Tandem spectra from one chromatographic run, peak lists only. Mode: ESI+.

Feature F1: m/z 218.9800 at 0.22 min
peaks = [(62.9821, 171), (84.0808, 90), (86.9929, 109), (130.0862, 45), (159.0504, 1000), (177.0608, 506), (190.9885, 83), (200.9723, 101), (202.0561, 52), (218.9836, 552)]

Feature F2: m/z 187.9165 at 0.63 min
peaks = [(70.0654, 46), (88.0215, 103), (117.0570, 46), (118.0646, 54), (132.0807, 97), (146.0590, 49), (160.0761, 173), (164.9075, 90), (170.0634, 99), (187.9164, 1000)]

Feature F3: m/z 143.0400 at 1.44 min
peaks = [(78.9972, 61), (83.9298, 44), (84.9597, 685), (97.0075, 235), (102.0129, 117), (102.9701, 110), (118.9669, 57), (120.0234, 1000)]

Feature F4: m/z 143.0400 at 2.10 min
peaks = [(60.9868, 49), (78.9971, 83), (84.9597, 478), (97.0075, 276), (102.0130, 102), (102.9700, 63), (118.9675, 112), (120.0234, 1000)]

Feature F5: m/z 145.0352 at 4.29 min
peaks = [(62.9294, 74), (84.9597, 63), (97.0075, 81), (103.9557, 43), (117.0700, 55), (120.9648, 53), (121.9661, 348), (122.0192, 1000)]

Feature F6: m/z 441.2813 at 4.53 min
peaks = [(85.9931, 39), (155.0928, 40), (169.0473, 49), (269.1341, 122), (278.9236, 43), (295.1471, 42), (323.1467, 65), (441.2841, 1000)]

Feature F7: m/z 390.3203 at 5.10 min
peaks = [(67.0544, 714), (79.0544, 623), (93.0698, 1000), (109.0647, 697), (184.0741, 836), (349.1454, 722), (359.6668, 739)]

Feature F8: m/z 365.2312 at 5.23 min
peaks = [(57.0338, 34), (57.0702, 81), (67.0544, 86), (71.0855, 95), (79.0542, 48), (81.0700, 79), (85.0646, 127), (91.0538, 73), (93.0697, 106), (95.0489, 37), (95.0853, 95), (97.0647, 39), (99.0804, 84), (105.0697, 42), (107.0488, 47), (109.1007, 41), (111.0442, 136), (117.0697, 37), (119.0850, 76), (121.0644, 77), (129.0542, 80), (131.0856, 38), (135.0809, 35), (138.0546, 37), (193.1216, 86), (291.1951, 94), (347.2212, 44), (365.2297, 1000)]

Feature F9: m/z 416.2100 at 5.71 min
peaks = [(91.0543, 41), (119.0854, 1000), (120.0887, 166), (184.0729, 148)]

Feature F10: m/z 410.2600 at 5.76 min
peaks = [(81.0701, 72), (84.0808, 87), (130.9997, 64), (151.1117, 61), (158.9946, 79), (165.9501, 57), (270.1406, 61), (410.2587, 1000)]

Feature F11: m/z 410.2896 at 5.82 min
peaks = [(121.0645, 1000), (184.0732, 767), (249.8498, 653)]

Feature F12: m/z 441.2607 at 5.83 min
peaks = [(85.0285, 99), (134.8409, 40), (184.0732, 197), (441.2604, 1000)]

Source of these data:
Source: Mus musculus
Instrument: Q Exactive
Sex: female
Material: kidney
Extract: methanol-water (1:1)
Method: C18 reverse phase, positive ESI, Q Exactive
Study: ABX 3D Mouse Plates 17-21
Accession: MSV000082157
